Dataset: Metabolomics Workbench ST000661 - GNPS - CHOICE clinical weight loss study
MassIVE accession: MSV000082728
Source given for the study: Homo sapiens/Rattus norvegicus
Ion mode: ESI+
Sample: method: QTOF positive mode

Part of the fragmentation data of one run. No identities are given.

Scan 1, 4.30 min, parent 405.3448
57.0780|9
71.0873|14
116.9679|12
133.1017|7
134.9806|12
149.0246|26
195.0345|35
335.2722|7
387.3262|12
405.3398|100

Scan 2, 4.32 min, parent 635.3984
116.9688|4
134.9784|5
195.0364|100
232.9825|4
441.3390|4
500.1623|4
575.2505|4
575.2966|23
618.1782|9
635.4031|46

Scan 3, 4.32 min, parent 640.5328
142.1223|20
311.2608|22
313.2761|37
445.3755|35
446.3733|17
505.3827|28
587.4514|40
605.4781|100
622.4940|21
623.4991|31

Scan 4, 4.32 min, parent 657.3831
116.9679|12
195.0358|90
196.0386|4
444.4025|9
445.3849|18
446.3739|9
462.4067|13
463.3530|64
463.4002|37
616.1766|100

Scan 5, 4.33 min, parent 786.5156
184.0723|100
337.2668|13
463.3677|11
601.5240|26
616.1785|21
645.4886|14
750.5166|17
768.5059|17
768.5372|10
784.1288|21

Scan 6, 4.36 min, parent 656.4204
116.9695|10
195.0360|100
415.3540|4
427.3567|8
444.3820|50
445.3674|4
462.3938|78
615.1930|4
638.1520|3
656.4215|74

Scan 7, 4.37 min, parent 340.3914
59.0657|1
340.3921|100

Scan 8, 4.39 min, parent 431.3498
116.9686|20
134.9780|7
167.0728|5
193.0890|4
195.0360|83
237.0836|100
261.1355|3
413.3629|4

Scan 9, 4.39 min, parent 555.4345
59.0643|53
195.0375|15
265.2721|8
273.1750|10
361.3080|19
361.3286|15
435.2341|29
537.4405|11
537.4993|11
555.4413|100

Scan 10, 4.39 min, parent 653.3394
195.0406|4
283.1084|11
283.1332|4
314.9892|12
339.1673|9
339.1927|4
593.2158|4
593.2839|73
597.2657|12
653.3326|100

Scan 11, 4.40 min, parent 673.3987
116.9679|13
195.0351|100
245.0995|5
479.3838|5
615.1851|6
673.3954|37

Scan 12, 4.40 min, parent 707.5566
59.0617|8
59.0690|1
513.4135|10
647.3781|4
707.5466|100

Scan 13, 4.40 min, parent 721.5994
59.0680|27
59.0738|45
184.0737|60
285.1544|50
377.2749|100
451.2017|31
527.4090|51
661.4477|19

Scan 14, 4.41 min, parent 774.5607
184.0730|18
615.5012|2
756.5527|49
774.5542|100

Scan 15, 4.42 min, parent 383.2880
69.0480|1
121.0702|5
157.0983|1
324.3258|2
365.3169|3
383.2844|100

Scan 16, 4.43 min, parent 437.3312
175.1091|5
195.0387|4
274.9709|5
347.3057|11
377.0645|6
377.2703|100
395.2951|4
402.3396|7
419.3491|10
419.3717|9

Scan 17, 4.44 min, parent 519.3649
59.0632|5
59.0668|2
177.0533|11
347.2945|7
459.2782|14
459.3040|2
461.3614|3
483.3361|5
501.3507|43
519.3621|100

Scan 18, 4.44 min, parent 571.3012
195.0347|5
232.9779|24
377.0563|7
451.1868|4
497.1344|8
498.1519|18
511.2305|6
571.3007|100

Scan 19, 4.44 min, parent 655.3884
116.9668|10
195.0357|100
195.0593|7
443.3462|10
582.2481|3
595.2421|5
614.1728|7
638.3053|8
655.3922|39

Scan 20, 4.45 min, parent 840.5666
184.0735|10
655.5610|2
655.5752|2
657.5130|5
753.4358|1
781.4855|8
818.5767|1
822.5595|13
837.9186|1
840.5750|100

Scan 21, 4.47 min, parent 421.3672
97.1003|5
137.1298|5
155.0701|10
323.3283|9
323.3402|8
361.3413|13
361.3574|6
379.3552|100
403.3542|10
421.3652|67

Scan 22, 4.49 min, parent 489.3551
59.0771|2
163.0348|7
195.0337|3
429.3370|22
489.3546|100

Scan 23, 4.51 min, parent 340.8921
83.0865|11
83.0968|11
84.0906|7
96.0912|15
98.1067|8
115.1016|21
151.1365|36
191.1780|16
305.3122|91
323.3213|100

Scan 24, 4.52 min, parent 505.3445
384.9904|5
445.3227|34
463.3611|25
505.3381|100

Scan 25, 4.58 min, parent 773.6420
184.0735|39
185.0765|6
376.2886|11
436.3092|100
773.6422|64

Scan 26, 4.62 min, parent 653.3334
147.0205|5
189.0368|4
195.0336|7
245.0916|3
355.2208|14
447.1774|26
635.1679|14
653.3325|100

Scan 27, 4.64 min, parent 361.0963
147.0213|13
195.0351|14
223.0495|20
223.0617|5
248.1764|9
257.0036|12
301.0448|3
305.0319|24
361.0990|100

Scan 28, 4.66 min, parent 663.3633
154.9924|19
326.9917|13
469.3651|9
509.2010|15
510.1853|11
565.2454|19
579.2665|9
621.3094|55
622.3135|59
663.3649|100

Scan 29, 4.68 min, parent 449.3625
125.0583|16
151.0779|15
319.2939|30
389.3422|51
389.3708|19
393.0838|14
407.3498|82
421.3763|20
431.3503|72
449.3611|100

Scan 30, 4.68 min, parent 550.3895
165.0907|100
179.1060|6
205.1273|4
429.3680|38
550.3930|52

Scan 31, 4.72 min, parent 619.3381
431.1415|10
433.1619|10
546.1463|12
560.1642|100
619.3292|12

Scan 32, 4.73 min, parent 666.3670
433.1537|3
509.1841|12
565.2481|9
621.3096|100
666.3675|89

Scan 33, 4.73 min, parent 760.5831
140.0701|5
184.0736|25
575.5008|4
601.4822|4
719.2773|89
737.2833|4
742.5251|4
760.5806|100

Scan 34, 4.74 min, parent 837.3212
217.0180|24
643.2894|100
837.3178|82

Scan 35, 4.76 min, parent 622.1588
223.0520|25
279.1143|18
280.1173|15
336.1807|16
453.1226|21
454.1259|28
509.1852|46
510.1883|100
565.2487|20
566.2508|68

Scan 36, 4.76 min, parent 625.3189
223.0512|10
279.1130|8
453.1241|8
456.1308|7
509.1844|37
512.1921|8
513.1971|15
565.2453|100
569.2615|18
625.3193|98

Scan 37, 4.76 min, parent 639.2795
223.0521|4
336.1804|5
453.1214|5
454.1261|7
509.1848|12
510.1891|31
565.2482|6
566.2511|25
621.3093|7
622.3134|100

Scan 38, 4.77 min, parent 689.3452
69.0488|17
591.4904|1
617.1955|1
621.3378|3
628.3304|4
629.3262|15
689.3431|100

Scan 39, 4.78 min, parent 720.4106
83.0897|1
100.1144|11
184.0728|2
621.3024|7
621.3264|2
644.3030|2
660.1247|1
660.2582|3
718.1489|1
720.4138|100

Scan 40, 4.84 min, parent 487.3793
165.0905|24
177.0882|28
191.1087|30
203.1069|48
217.1329|13
231.1332|14
263.1250|9
427.0147|46
427.3539|100
445.3636|85

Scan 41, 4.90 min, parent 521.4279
59.0641|36
165.0957|2
195.0409|5
444.3471|6
521.4279|100

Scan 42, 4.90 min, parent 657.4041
116.9685|9
195.0360|69
217.0151|4
383.2404|5
463.3516|11
557.1618|5
616.1775|100
639.1647|3
657.4001|24

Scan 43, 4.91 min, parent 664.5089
293.2105|31
337.2718|36
367.2462|33
470.3777|5
529.3892|6
547.3872|6
629.4742|100
647.4752|5
647.4962|6
664.5072|69

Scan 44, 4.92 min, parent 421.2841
149.0211|6
150.0265|12
251.0805|52
256.9990|9
309.1559|13
309.1734|8
322.1642|9
350.1967|21
403.3036|10
421.2840|100

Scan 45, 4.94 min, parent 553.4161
59.0633|13
59.0734|2
387.1375|2
521.3917|4
535.4391|2
553.4092|100

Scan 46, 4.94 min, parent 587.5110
195.0368|14
250.1776|100
569.4730|4
587.5129|56

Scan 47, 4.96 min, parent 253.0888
59.0644|41
116.9688|75
134.9796|7
195.0357|100
253.0903|9

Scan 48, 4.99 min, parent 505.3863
177.0929|10
417.3805|18
427.3557|16
445.3300|29
445.3631|47
445.3802|24
447.3948|16
463.3470|47
463.3913|11
505.3846|100

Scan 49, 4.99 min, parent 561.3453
363.2590|14
445.3717|8
457.3398|3
465.2963|3
483.3155|23
501.3219|14
515.3186|2
543.3242|6
543.3427|7
561.3458|100

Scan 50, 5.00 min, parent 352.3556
97.1027|13
116.9679|20
127.0921|31
137.1470|21
149.1328|11
251.1165|14
293.0056|47
335.2882|100
335.3340|50
335.3417|83

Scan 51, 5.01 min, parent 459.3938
59.0648|100
174.1534|27
175.1546|51
295.2097|32
325.3066|84
326.3116|70
399.3273|25
417.3460|28
441.3148|26
441.3415|33

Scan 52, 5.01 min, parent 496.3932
125.0623|37
335.3327|43
376.3314|46
380.3569|66
382.3312|38
390.3438|39
392.3548|73
419.3504|48
420.3515|47
436.3528|100

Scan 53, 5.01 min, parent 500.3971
83.0895|7
137.0954|7
165.0914|75
195.0370|10
205.1200|8
339.2814|9
363.3191|17
379.3518|14
429.3598|7
500.4042|100

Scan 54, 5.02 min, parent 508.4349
149.1319|3
195.0380|2
314.3380|5
445.3661|12
448.3704|3
463.3847|12
463.4021|9
508.4342|100

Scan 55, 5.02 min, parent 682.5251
383.2431|13
409.2606|11
454.1146|4
493.3864|34
509.1830|4
510.1950|5
566.2515|11
621.3157|15
622.3130|49
682.5341|100

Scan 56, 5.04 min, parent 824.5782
184.0731|10
339.2781|1
639.4846|1
641.5092|4
665.5089|2
683.5201|2
765.5021|3
806.5681|22
824.5730|100

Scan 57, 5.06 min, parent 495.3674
259.0623|25
375.3316|35
379.3444|26
389.3318|23
391.3540|18
419.3439|42
421.3710|41
435.3417|27
449.3564|26
495.3725|100

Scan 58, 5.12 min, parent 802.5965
184.0731|22
608.4642|9
784.5825|84
802.5881|100

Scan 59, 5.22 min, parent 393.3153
116.9680|3
149.0244|19
157.1071|3
167.0311|4
195.0390|6
211.1491|2
268.1834|33
279.1624|3
376.2628|5
393.3156|100

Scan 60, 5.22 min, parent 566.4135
116.9677|5
155.0087|4
195.0341|13
196.0400|8
330.0126|10
371.0570|14
372.0603|36
425.3970|57
548.4073|12
566.4200|100

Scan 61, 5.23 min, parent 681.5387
59.0640|15
184.0776|9
195.0378|14
279.1172|8
335.1899|5
509.1886|19
565.2555|16
621.3127|74
663.4924|7
681.5357|100

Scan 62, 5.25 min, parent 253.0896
59.0645|44
88.9385|3
114.9535|4
116.9685|84
134.9799|6
152.9897|3
195.0361|100
253.0908|7

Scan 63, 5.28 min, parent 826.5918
184.0733|22
808.5844|72
826.5884|100

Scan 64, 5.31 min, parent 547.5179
210.1855|44
227.2103|18
487.3078|4
512.4867|3
529.5064|3
530.4910|20
547.5195|100

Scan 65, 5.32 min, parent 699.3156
195.0350|21
522.1409|8
522.1655|10
595.1834|11
638.1652|8
639.1619|100
681.4143|6

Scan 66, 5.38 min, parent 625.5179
116.9687|5
195.0361|59
339.2902|11
431.3507|3
625.5190|100

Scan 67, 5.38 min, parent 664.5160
217.0172|13
253.1493|14
275.2028|15
293.2047|8
337.2738|46
367.2466|28
470.3337|10
611.4603|20
629.4815|100
664.5142|79

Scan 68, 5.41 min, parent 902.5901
339.2896|5
625.5189|100
885.5492|15
902.5785|18

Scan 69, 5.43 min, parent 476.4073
147.0648|4
167.0650|5
195.0406|5
207.0364|4
431.3510|100
441.3914|5
459.2630|11

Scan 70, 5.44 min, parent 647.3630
187.0359|23
201.0468|6
217.0155|4
453.3329|100
453.3895|7
647.3616|49

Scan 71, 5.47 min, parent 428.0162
163.1122|18
165.0909|100
191.1059|5
205.1192|15

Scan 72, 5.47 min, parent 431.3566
151.0756|25
163.1117|17
164.1150|18
165.0914|100
166.0946|92
167.0705|63
167.0967|33
206.1260|16
237.0824|20
403.3513|20

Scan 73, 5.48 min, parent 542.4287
114.0676|60
165.0902|7
225.0099|3
429.3770|2
501.3783|4
507.3345|13
542.4302|100

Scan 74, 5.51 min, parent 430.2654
149.0974|8
163.1139|13
164.1156|12
165.0914|100
166.0949|46
177.0923|9
191.1055|8
205.1229|13
206.1246|8
402.3436|12

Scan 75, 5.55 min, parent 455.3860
59.0635|5
123.1159|3
135.1149|3
455.3852|100

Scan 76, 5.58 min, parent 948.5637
184.0737|11
651.5324|6
754.5377|100
948.5671|44

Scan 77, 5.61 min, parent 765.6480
293.2091|6
383.3329|100
547.4559|7
576.5048|17
580.5374|12
624.5056|12
624.5272|9
706.4376|5
706.4609|4
765.6434|30

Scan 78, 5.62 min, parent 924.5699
184.0734|10
730.5369|100
924.5666|31

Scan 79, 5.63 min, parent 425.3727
69.0735|5
81.0767|4
123.1126|5
149.1319|3
155.0701|5
189.1576|14
191.1870|10
229.1920|13
239.1435|4
425.3761|100

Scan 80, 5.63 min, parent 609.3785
167.0719|10
193.0870|4
413.3354|5
415.2095|11
429.9674|5
431.3531|100
609.3840|86

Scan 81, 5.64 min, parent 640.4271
116.9685|7
165.0915|26
195.0364|100
429.3726|19
623.3173|3
623.3998|3
640.4288|42

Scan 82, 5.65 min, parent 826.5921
184.0738|15
339.2892|2
340.2923|1
643.4645|1
685.5433|2
739.4534|1
767.4625|2
806.5108|4
808.5807|26
826.5911|100

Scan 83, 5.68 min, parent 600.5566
283.2647|25
313.2701|3
314.2792|5
411.3470|2
429.3775|4
430.3625|2
430.3790|4
467.3708|4
583.4712|5
600.5536|100

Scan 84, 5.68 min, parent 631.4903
151.1107|4
277.2161|16
337.2759|17
351.2595|9
613.4845|100
631.4923|75

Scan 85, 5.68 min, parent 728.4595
184.0739|55
185.0764|3
219.1745|100
300.1366|4
313.2735|9
599.5064|78
672.3999|4
710.5046|5
728.4594|20

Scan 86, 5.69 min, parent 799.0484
165.0901|18
184.0756|7
217.0182|68
219.1730|64
411.0453|100
411.0685|14
599.4930|17
599.5189|9
605.0709|13
799.0526|15

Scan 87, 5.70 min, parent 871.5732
184.0726|11
611.5389|100
611.6006|4
871.5687|54

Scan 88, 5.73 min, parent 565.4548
59.0644|15
195.0342|25
268.9637|16
329.0086|22
371.0528|100
429.3746|13
468.2831|21
489.3975|41
550.4210|14
565.4501|51

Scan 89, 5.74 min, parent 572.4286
149.0928|2
165.0914|9
411.3604|2
429.3716|47
447.3848|18
524.7484|2
526.4303|10
531.3903|2
554.4241|6
572.4299|100

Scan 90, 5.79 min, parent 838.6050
184.0736|51
307.2640|7
495.3950|3
578.5182|5
651.5305|9
652.5328|12
653.5381|59
778.0816|4
780.5522|100
820.6183|3

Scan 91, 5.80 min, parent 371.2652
116.9708|37
118.9273|6
129.0589|9
162.9454|71
195.0386|42
264.2633|20
328.9980|20
355.0816|10
362.2571|39
371.2688|100

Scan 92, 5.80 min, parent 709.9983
125.0023|8
184.0732|100
185.0765|58
186.0785|32
265.2691|4
281.2237|4
526.5215|14
650.5132|8
705.6002|4

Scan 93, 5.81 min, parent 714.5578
184.0701|3
502.5009|5
542.4804|7
573.4860|100
703.5737|4
714.5583|21

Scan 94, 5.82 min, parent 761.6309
184.0735|31
576.5056|12
703.5729|100
761.6245|14

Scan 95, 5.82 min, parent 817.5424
120.0238|17
184.0751|33
184.0854|8
279.2656|8
460.1993|5
583.5250|15
628.5304|40
744.4579|10
800.5105|16
817.5443|100

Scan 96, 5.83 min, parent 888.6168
341.3060|8
342.3076|5
627.5344|16
628.5363|100
830.5694|5

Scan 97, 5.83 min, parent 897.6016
184.0739|24
703.5722|100
897.6027|15

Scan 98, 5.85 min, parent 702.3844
184.0746|62
341.3081|4
575.5041|12
576.5077|100
576.5561|6

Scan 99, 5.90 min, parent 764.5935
184.0733|23
578.5185|3
579.5251|18
623.5000|8
706.5381|100

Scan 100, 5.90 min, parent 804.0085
125.0011|16
184.0735|100
502.3184|11
502.3389|7
520.3339|14
599.4944|4
599.5225|5
745.5507|9
782.5688|74
783.5831|4
